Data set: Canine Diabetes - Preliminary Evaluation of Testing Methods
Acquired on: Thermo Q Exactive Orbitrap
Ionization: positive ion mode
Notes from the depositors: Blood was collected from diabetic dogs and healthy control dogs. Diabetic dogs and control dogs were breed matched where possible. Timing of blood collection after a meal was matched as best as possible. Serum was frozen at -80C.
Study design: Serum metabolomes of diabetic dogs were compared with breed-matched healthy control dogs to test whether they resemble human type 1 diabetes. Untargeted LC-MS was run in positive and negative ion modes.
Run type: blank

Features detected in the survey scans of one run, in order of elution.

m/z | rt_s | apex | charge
366.3205 | 847 | 4.7e5 | 1
113.0705 | 847 | 6.9e4 | -
249.1842 | 847 | 4.0e5 | 1
349.2938 | 847 | 1.8e5 | 1
92.0063 | 847 | 1.1e5 | -
111.9850 | 847 | 1.0e5 | -
295.2261 | 847 | 7.9e4 | -
91.0084 | 847 | 3.0e5 | -
371.2759 | 847 | 2.1e5 | 1
283.2623 | 847 | 1.2e5 | -
418.7478 | 847 | 1.2e5 | -
91.0274 | 848 | 9.4e4 | -
91.0083 | 848 | 3.2e5 | -
92.0064 | 848 | 1.3e5 | -
140.9613 | 848 | 6.5e4 | -
91.0273 | 849 | 8.6e4 | -
385.2008 | 849 | 1.0e5 | -
363.2189 | 849 | 3.5e5 | 1
352.2892 | 849 | 1.2e5 | -
112.0482 | 849 | 1.2e5 | -
88.5088 | 849 | 9.4e4 | -
300.2890 | 850 | 1.7e5 | 1
318.0627 | 851 | 1.5e5 | -
228.5926 | 851 | 1.3e5 | -
219.6065 | 851 | 1.0e5 | -
84.0576 | 851 | 9.9e4 | -
110.8998 | 851 | 7.3e4 | -
327.2497 | 851 | 3.8e5 | 1
322.2368 | 851 | 2.5e5 | 1
308.2209 | 851 | 2.1e5 | 1
208.0794 | 851 | 1.1e5 | 2
203.1061 | 851 | 3.9e5 | 1
305.2677 | 851 | 3.4e5 | 1
161.0957 | 851 | 1.9e5 | -
255.2312 | 851 | 1.3e5 | -
299.1613 | 851 | 8.1e4 | -
336.2163 | 851 | 6.9e4 | -
320.0582 | 851 | 6.7e4 | -
100.0139 | 852 | 1.9e5 | -
93.5030 | 852 | 8.2e4 | -
419.2497 | 852 | 7.6e4 | -
213.1843 | 853 | 2.0e5 | 1
228.2681 | 853 | 2.2e5 | 1
546.3993 | 853 | 7.6e4 | 1
92.0061 | 853 | 8.8e4 | -
91.0274 | 853 | 7.9e4 | -
77.5002 | 854 | 6.7e4 | -
114.5178 | 854 | 8.0e4 | -
91.0084 | 854 | 3.3e5 | -
110.8969 | 854 | 1.1e5 | -
429.3718 | 854 | 9.7e4 | -
90.0084 | 854 | 8.7e4 | -
92.0062 | 854 | 8.4e4 | -
110.9887 | 855 | 2.5e5 | -
111.1422 | 855 | 1.1e5 | -
283.2624 | 855 | 2.2e5 | 1
70.9910 | 855 | 1.6e5 | -
328.3201 | 855 | 7.4e4 | -
98.9608 | 855 | 6.7e4 | -
91.0275 | 856 | 7.0e4 | -
365.1351 | 856 | 8.3e4 | -
121.0152 | 856 | 6.7e4 | -
92.0064 | 856 | 1.1e5 | -
163.0750 | 856 | 8.9e4 | -
139.0750 | 857 | 1.2e5 | -
84.0576 | 857 | 9.6e4 | -
261.2418 | 857 | 2.3e5 | 1
283.2237 | 857 | 1.8e5 | -
88.5088 | 857 | 8.0e4 | -
281.2469 | 857 | 6.6e4 | -
251.1999 | 857 | 4.1e5 | 1
278.2686 | 857 | 8.6e4 | -
274.2158 | 857 | 8.4e4 | -
502.3726 | 857 | 1.1e5 | -
92.5031 | 858 | 2.6e5 | -
295.2260 | 858 | 7.7e4 | -
104.1068 | 858 | 6.6e4 | -
110.9893 | 859 | 2.8e5 | -
291.2289 | 859 | 8.6e4 | -
310.3099 | 859 | 6.6e4 | -
328.3202 | 859 | 1.1e5 | -
614.4833 | 859 | 6.6e4 | -
241.2156 | 859 | 9.0e4 | -
114.5177 | 859 | 6.5e4 | -
269.2468 | 859 | 2.5e5 | 1
111.9849 | 860 | 9.4e4 | -
283.2623 | 860 | 1.4e5 | -
92.0062 | 860 | 8.6e4 | -
123.0488 | 860 | 1.5e5 | -
88.5088 | 860 | 9.2e4 | -
92.0062 | 861 | 1.1e5 | -
84.0576 | 861 | 9.6e4 | -
458.3467 | 861 | 1.9e5 | 1
70.9910 | 861 | 1.3e5 | -
463.3025 | 862 | 7.1e4 | -
195.1740 | 862 | 7.0e4 | -
114.5178 | 862 | 6.6e4 | -
111.0508 | 862 | 2.9e5 | -
570.4565 | 862 | 9.4e4 | -
424.7767 | 862 | 7.4e4 | -
